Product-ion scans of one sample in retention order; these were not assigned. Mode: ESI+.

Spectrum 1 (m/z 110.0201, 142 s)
m/z  Abund
79.9491  50
87.0048  614
90.9960  34
96.0071  214
98.9747  70
99.0126  192
99.9410  190
110.0211  1000

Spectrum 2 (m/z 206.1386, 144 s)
m/z  Abund
117.9316  140
126.0962  103
184.9724  81
186.9624  83
187.9762  133
188.1378  138
201.9760  106
206.1415  1000

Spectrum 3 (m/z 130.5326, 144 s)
m/z  Abund
104.0086  784
111.0227  301
112.9540  193
113.0547  784
116.9702  1000

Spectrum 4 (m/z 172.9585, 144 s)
m/z  Abund
76.0768  892
131.9297  1000
131.9995  644
133.9225  397
134.0493  307
150.0099  157
155.9837  52

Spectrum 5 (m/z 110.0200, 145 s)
m/z  Abund
86.9926  278
87.0803  76
92.9051  220
99.0135  711
100.0175  78
102.0325  224
110.0186  1000

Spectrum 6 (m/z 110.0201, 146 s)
m/z  Abund
83.0000  576
93.0282  255
96.0074  903
98.0140  630
99.0151  1000
99.9508  424
110.0171  527

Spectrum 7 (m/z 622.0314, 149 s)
m/z  Abund
229.9249  20
252.9269  17
265.9406  34
267.9416  18
269.9341  22
289.9412  31
311.9428  43
329.1778  21
331.9577  18
333.9453  19
337.0791  20
351.9618  24
393.9715  39
413.9806  28
475.9901  25
477.9877  37
488.5098  22
493.9949  21
498.9205  18
540.0031  119
558.0226  20
622.0266  1000

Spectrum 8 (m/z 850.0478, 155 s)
m/z  Abund
216.9560  90
225.1089  66
232.9285  85
237.9478  90
349.9919  79
367.9910  61
388.9105  57
411.9381  83
449.9639  68
471.9569  63
543.9697  84
566.9615  79
635.9720  78
655.9718  74
675.9713  213
708.0907  66
715.8292  58
789.9775  67
808.0046  1000
809.0110  218
848.0276  79
850.0368  223

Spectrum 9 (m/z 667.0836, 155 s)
m/z  Abund
125.1018  223
169.0284  147
200.8960  116
247.9376  163
248.9041  123
279.0514  126
287.9402  138
292.9179  163
349.9689  111
351.2535  142
373.9723  159
475.9948  190
477.9971  152
540.0214  128
541.0186  114
550.6497  137
565.8796  112
580.4597  118
622.0349  1000
623.0306  331
624.0266  145
633.0567  170

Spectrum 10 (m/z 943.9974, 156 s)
m/z  Abund
469.7277  114
496.2481  74
502.7613  167
560.8789  108
565.7668  190
647.9219  44
652.1218  102
730.6841  127
756.6475  146
766.7996  68
767.9141  152
809.1766  95
835.9423  89
836.6235  104
876.0485  76
886.8882  68
900.7054  89
911.3067  47
943.9874  1000

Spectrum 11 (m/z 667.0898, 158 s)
m/z  Abund
227.9630  71
229.9206  63
254.9247  61
287.9481  112
289.9395  56
290.0061  71
291.9445  72
334.9416  58
367.4370  59
374.9606  73
384.0255  74
386.8201  56
393.9764  85
411.9705  84
424.7854  66
449.8980  106
480.1223  98
540.0100  60
582.7347  84
622.0275  1000
623.0288  140
623.0635  64

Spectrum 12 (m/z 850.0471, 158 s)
m/z  Abund
248.9044  127
267.9958  123
282.7648  105
319.9301  108
328.9797  220
363.2591  156
386.8408  167
407.7932  94
481.9878  152
506.9275  149
514.0417  81
609.3683  143
615.9152  83
615.9649  112
635.9726  169
675.9683  378
677.0939  202
745.8171  110
750.9388  114
808.0056  1000
808.1091  156
809.0110  413

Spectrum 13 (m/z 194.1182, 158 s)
m/z  Abund
135.0475  88
149.9380  246
150.9640  202
172.0421  204
190.9878  224
194.1147  1000

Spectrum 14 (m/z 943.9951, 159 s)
m/z  Abund
249.1065  31
406.8241  57
439.8683  124
461.1295  157
501.9803  37
548.8978  90
569.7055  83
608.3079  93
644.3293  75
672.6544  147
692.6298  66
713.2520  102
764.9128  37
775.7944  73
781.4290  64
804.7321  64
866.2224  104
879.1153  67
902.0150  57
922.2614  44
928.0300  55
943.9935  1000

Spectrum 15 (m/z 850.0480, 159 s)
m/z  Abund
188.1294  70
228.1201  66
283.1328  68
299.9222  103
340.9155  99
405.9795  141
460.8758  102
515.9574  69
543.9598  69
559.0988  69
645.1057  125
645.8219  137
656.3202  74
661.8304  72
675.9679  69
794.1370  74
808.0001  1000
808.1594  90
808.9854  145
809.9509  70
810.0167  102
829.3365  113

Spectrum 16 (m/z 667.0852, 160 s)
m/z  Abund
225.9325  61
247.9300  64
252.9338  61
270.9268  116
308.8872  64
310.1559  81
369.8504  62
371.9698  111
375.9879  105
387.0427  60
392.8580  54
393.9814  103
412.2209  57
472.8353  58
475.9889  117
540.9987  84
558.0125  63
586.1593  60
615.0131  61
622.0233  1000
623.0220  80
623.0725  55

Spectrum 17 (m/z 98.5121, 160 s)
m/z  Abund
81.9366  465
89.5069  1000

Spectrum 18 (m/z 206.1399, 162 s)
m/z  Abund
100.9309  178
107.9284  181
163.9530  157
170.1212  114
181.9736  192
184.9711  173
186.9557  254
187.0016  260
206.1367  1000

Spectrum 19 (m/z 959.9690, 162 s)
m/z  Abund
323.7839  321
384.9995  268
413.9221  402
462.5652  378
518.2754  234
559.7233  273
608.6348  321
618.5784  191
644.6523  340
704.6562  215
712.8707  392
740.1864  263
751.2770  254
754.9794  368
771.2933  244
776.9303  139
789.5703  110
845.8232  321
921.9941  239
958.0427  349
959.9752  1000

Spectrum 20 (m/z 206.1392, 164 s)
m/z  Abund
160.0759  52
170.1120  48
184.9696  93
188.1261  64
197.0831  117
206.1368  1000

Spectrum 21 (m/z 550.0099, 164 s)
m/z  Abund
115.9634  138
177.1195  166
264.0626  266
292.9250  346
308.9413  142
317.0824  156
355.8141  336
357.9340  138
378.7719  214
435.0065  194
453.9273  208
473.0336  131
508.9826  204
517.9915  308
527.0008  1000
527.4899  675
527.9891  654
538.4900  232
538.9990  249
545.9677  149
547.6204  253
548.3674  145

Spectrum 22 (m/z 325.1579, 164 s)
m/z  Abund
219.0885  126
241.0065  78
266.0244  200
269.0167  129
284.8994  111
285.2921  179
285.9138  187
287.0564  144
289.1968  126
289.2880  115
301.0684  122
302.9761  83
307.2115  52
308.2256  87
325.1546  1000

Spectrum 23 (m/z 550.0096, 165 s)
m/z  Abund
113.9676  222
115.9598  1000
134.9709  201
212.9163  459
238.9581  240
249.1600  258
250.9098  216
312.8781  201
313.3632  213
342.1635  225
355.0681  171
433.9367  204
455.9584  312
489.3067  294
517.9849  246
520.9073  177
525.8522  207
525.8877  240
526.9899  700
527.4890  459
538.4941  420
538.9999  174

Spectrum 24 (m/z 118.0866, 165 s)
m/z  Abund
96.0125  137
118.0848  1000

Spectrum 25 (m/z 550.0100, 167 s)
m/z  Abund
113.9636  293
115.9546  430
133.9700  430
165.0848  266
246.9683  355
321.9282  262
406.7303  410
446.9014  203
459.7090  293
474.9388  250
490.0555  277
491.4618  289
509.1041  250
519.5524  418
526.9946  922
527.5228  441
530.2719  254
531.0128  297
532.0477  387
538.5040  1000
539.6006  270
547.0268  207

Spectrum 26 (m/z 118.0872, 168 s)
m/z  Abund
111.9498  134
118.0849  1000

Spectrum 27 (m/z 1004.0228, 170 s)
m/z  Abund
129.0407  189
443.4886  120
503.8669  120
511.3999  90
613.2328  90
645.0187  87
651.6866  112
655.5560  117
693.7504  99
813.6022  71
844.5500  101
855.8081  94
872.4726  106
898.0091  78
938.2223  126
943.8212  147
943.9116  163
943.9848  1000
944.9542  138
945.0332  71
945.9584  55
946.0460  99

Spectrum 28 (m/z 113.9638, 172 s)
m/z  Abund
81.4984  354
113.9631  1000

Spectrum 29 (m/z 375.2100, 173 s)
m/z  Abund
163.0715  500
165.0867  297
195.0951  364
206.0748  172
235.1112  124
238.1092  124
239.1402  130
251.9532  127
267.1290  1000
268.1292  225
271.1469  165
279.1622  150
280.1277  111
283.1508  418
285.1441  235
311.1513  157
312.1531  133
314.1611  235
343.1816  996
349.3997  102
357.2780  105
361.1954  331

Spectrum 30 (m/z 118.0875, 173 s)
m/z  Abund
83.0767  45
97.0001  79
118.0840  1000

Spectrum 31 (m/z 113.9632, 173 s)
m/z  Abund
90.9423  126
113.9628  1000

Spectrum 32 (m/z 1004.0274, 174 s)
m/z  Abund
254.1003  92
345.0760  49
386.6609  69
474.5163  78
554.9046  69
616.9832  63
626.4210  108
664.9010  59
678.9236  73
685.7342  69
734.9557  131
760.5604  60
797.7412  60
828.5971  60
852.1641  141
902.3733  83
915.9973  132
917.8037  53
943.9963  1000
944.9714  69
945.0220  326
951.2047  56

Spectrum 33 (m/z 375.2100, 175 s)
m/z  Abund
154.0948  105
154.9859  105
163.0728  837
165.0887  219
177.0874  197
195.1068  261
207.0979  209
235.1078  258
238.1138  202
239.1219  369
259.1257  108
267.1305  945
282.1320  107
283.1375  200
284.1546  118
285.1402  330
299.1632  128
311.1630  240
331.1440  107
343.1801  1000
361.1819  155
361.2010  159

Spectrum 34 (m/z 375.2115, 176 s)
m/z  Abund
163.0728  689
164.0722  77
165.0886  151
166.0933  78
177.0858  404
195.0969  361
206.0716  73
207.0966  285
235.1040  198
237.1223  73
239.1269  323
267.1328  1000
268.1411  153
271.1531  76
282.1296  175
283.1451  73
285.1444  191
286.1462  68
302.9725  69
311.1588  150
314.1584  142
343.1815  327

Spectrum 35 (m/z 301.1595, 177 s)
m/z  Abund
163.0721  1000
165.0840  503
195.0972  409
196.1015  246
202.8180  43
209.0720  169
209.1103  314
220.8825  294
225.1074  769
226.1192  223
231.8690  154
239.1310  346
239.1603  157
256.8845  240
267.1227  71
277.8772  194
283.2597  191
285.1483  174
299.3412  166
301.1638  292

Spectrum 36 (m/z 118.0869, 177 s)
m/z  Abund
118.0683  138
118.0858  1000
118.2231  35

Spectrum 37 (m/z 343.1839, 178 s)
m/z  Abund
107.0747  121
123.0632  177
151.0679  173
163.0723  1000
164.0729  134
165.0920  119
170.9640  156
177.0883  202
177.1263  134
195.0958  156
206.0840  237
207.0972  519
239.1231  416
267.0864  134
267.1300  407
279.1353  128
282.1319  177
283.1481  375
285.1684  173
320.0398  123
327.2833  156
341.2260  181

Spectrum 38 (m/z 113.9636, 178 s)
m/z  Abund
90.9476  37
113.9638  1000

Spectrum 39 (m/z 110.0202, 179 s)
m/z  Abund
81.9402  295
82.0136  461
90.0098  475
90.9467  240
96.0098  636
99.0139  1000
99.9451  355
106.8788  74
110.0198  147

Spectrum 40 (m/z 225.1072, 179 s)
m/z  Abund
156.9807  80
159.9709  85
162.0044  76
163.0177  81
163.0715  1000
164.0600  80
165.0893  91
170.0883  56
177.9799  73
182.9791  99
184.9717  102
195.0995  114
225.1105  110

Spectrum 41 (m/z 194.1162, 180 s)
m/z  Abund
151.0629  174
154.9621  104
165.1779  50
175.9166  182
176.9520  193
190.9829  190
194.1195  1000

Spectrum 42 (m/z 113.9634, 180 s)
m/z  Abund
113.9627  1000
114.0917  310

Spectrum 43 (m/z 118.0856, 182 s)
m/z  Abund
118.0508  203
118.0860  1000
118.1207  239
118.1595  43

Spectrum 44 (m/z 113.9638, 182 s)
m/z  Abund
113.9618  1000
114.0888  718

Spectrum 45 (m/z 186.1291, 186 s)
m/z  Abund
113.0239  51
127.0933  450
128.9565  154
135.0834  119
141.9543  82
145.1053  464
145.9388  397
163.1144  236
163.9373  60
181.1241  238
181.9465  152
186.1303  1000

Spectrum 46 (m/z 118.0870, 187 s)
m/z  Abund
118.0856  1000

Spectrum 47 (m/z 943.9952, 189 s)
m/z  Abund
332.0049  152
455.9510  73
578.6889  58
606.0821  72
777.7258  104
784.7778  48
793.6846  24
797.9744  70
802.7982  60
835.7788  53
842.5531  74
853.9534  77
866.3025  110
870.8165  111
881.7388  63
926.8010  45
943.9932  1000

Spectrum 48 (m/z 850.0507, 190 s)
m/z  Abund
227.9304  167
230.9062  88
297.9406  90
372.9845  95
476.8837  107
485.1595  109
514.5031  136
561.9566  87
593.9814  106
599.4803  111
634.2875  91
648.8423  101
667.0246  112
675.9707  154
687.0193  123
726.2582  125
782.1076  104
807.9377  175
808.0012  1000
808.1003  99
809.0104  98
850.0440  163

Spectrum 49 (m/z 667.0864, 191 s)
m/z  Abund
210.9219  55
267.9776  53
268.9860  54
269.9389  66
289.9362  101
290.9477  51
292.9022  63
317.9348  89
445.0594  52
457.9908  55
476.0004  61
494.2839  54
504.8475  53
510.3990  61
541.1434  85
557.9994  55
578.6982  62
622.0308  1000
623.0300  102
623.2698  67
624.0462  56
665.1136  79

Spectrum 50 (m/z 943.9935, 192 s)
m/z  Abund
285.7787  99
427.8879  107
492.7934  52
512.9620  97
530.2632  62
537.8763  124
546.7599  163
572.2992  64
663.6354  196
739.0567  124
745.3642  68
816.7671  126
841.1373  70
935.4292  76
943.9919  1000

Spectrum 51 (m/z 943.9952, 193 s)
m/z  Abund
90.9770  81
596.7942  163
637.8895  17
699.8668  52
784.5171  47
794.9064  74
800.7280  41
806.7899  91
814.9963  135
867.9191  107
877.9318  94
887.6627  60
896.9776  47
906.8453  80
911.0741  97
943.9850  1000

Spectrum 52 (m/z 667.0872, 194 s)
m/z  Abund
184.1293  93
188.1221  59
211.0623  96
293.8369  49
307.8285  76
319.9634  78
352.9584  67
393.9716  68
457.0089  34
540.0187  110
563.1017  53
569.7548  49
592.0309  41
600.7281  48
600.9362  81
602.7993  46
622.0275  1000
622.1360  93
622.2389  52
623.0423  171
633.1921  78
637.0508  32

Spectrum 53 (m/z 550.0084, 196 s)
m/z  Abund
115.9581  461
154.9854  106
228.9192  105
236.9550  100
265.0183  149
298.8742  115
326.8485  97
340.9612  136
341.0007  142
391.2334  97
461.4810  169
471.0056  196
477.8505  97
515.4834  141
526.9917  1000
527.4808  103
527.9632  164
529.9980  102
537.5239  164
538.0096  108
538.5167  277
541.5202  128

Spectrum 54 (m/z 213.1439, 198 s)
m/z  Abund
83.0225  832
88.9671  577
127.0309  562
131.0279  489
149.9384  263
178.0864  438
179.0870  525
194.0881  555
195.1287  1000

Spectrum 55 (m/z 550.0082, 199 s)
m/z  Abund
236.9642  144
246.9077  125
260.0478  185
295.1956  116
319.1163  131
329.2054  138
333.0686  149
339.9325  99
356.4135  138
360.9926  125
422.2501  123
429.9559  103
455.9321  125
496.4729  144
500.3242  123
502.7343  132
507.2274  151
519.5018  114
526.9980  1000
527.4958  233
538.0079  220
538.5091  127

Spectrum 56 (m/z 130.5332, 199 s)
m/z  Abund
90.0037  324
108.9571  310
111.0211  690
113.9649  1000

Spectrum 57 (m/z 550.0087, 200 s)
m/z  Abund
208.0743  148
229.9185  171
243.8534  97
266.1202  182
283.9863  79
296.8073  133
420.0244  56
483.9832  171
504.0738  54
509.9236  110
515.4976  171
523.8726  143
526.0076  90
526.9264  115
526.9928  1000
527.4477  118
528.0168  135
538.4459  161
538.4955  327
539.0090  74
539.4389  84
541.9800  54

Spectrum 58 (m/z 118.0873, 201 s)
m/z  Abund
90.9021  53
114.0209  158
118.0843  1000

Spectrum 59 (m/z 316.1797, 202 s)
m/z  Abund
163.0738  1000
164.0745  87
165.0907  67
170.9767  64
177.0842  168
178.0923  57
179.1124  69
184.0053  50
207.0414  69
209.1167  175
216.0564  155
237.1500  57
239.1261  726
240.1249  111
241.1233  48
246.0606  58
254.0295  79
254.1325  53
277.1558  72
285.1719  118
301.1669  65
314.0840  61

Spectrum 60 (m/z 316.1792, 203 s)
m/z  Abund
97.9732  34
101.0622  44
160.9893  36
163.0730  1000
164.0717  93
177.0903  90
178.0970  43
193.1270  55
207.0962  47
209.1059  105
225.0822  29
239.1255  756
240.1247  129
241.1125  48
241.1274  40
257.1375  53
278.9439  74
280.0836  42
283.1547  58
285.1634  32
286.8922  53
294.0156  57

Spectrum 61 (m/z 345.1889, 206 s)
m/z  Abund
163.0711  868
168.0903  134
177.0864  733
178.0877  98
193.1145  82
207.0988  1000
208.1048  255
226.8792  72
239.1285  320
245.0072  83
258.0258  76
269.1105  109
269.1363  368
270.1412  129
283.1436  76
283.3476  117
302.8448  96
303.0481  90
323.9742  76
329.0212  77
334.8916  89
343.2060  71

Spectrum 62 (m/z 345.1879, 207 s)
m/z  Abund
99.0779  103
163.0729  750
164.0714  206
165.0667  89
177.0864  844
178.0878  143
191.1120  69
193.0826  145
195.0954  79
207.1002  1000
208.0957  151
209.1180  91
239.0962  98
239.1227  350
242.9430  100
253.1126  77
253.1367  103
254.1440  176
269.1332  93
283.1519  221
324.0620  75
343.1632  63

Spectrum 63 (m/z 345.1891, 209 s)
m/z  Abund
107.0866  194
110.1047  171
145.0029  184
177.0862  658
191.1021  192
193.0926  174
197.8961  241
207.1023  1000
228.8553  130
245.0309  119
259.0578  458
263.0472  140
295.8639  174
300.8979  117
309.2166  254
328.4001  39

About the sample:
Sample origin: Homo sapiens
Instrument: maXis
Sample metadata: clinical group: severe dental caries; method: C18 reverse phase, ESI positive, maXis; dentition stage: Primary; extract: methanol-water (4:1); material: saliva
Project: Children Saliva
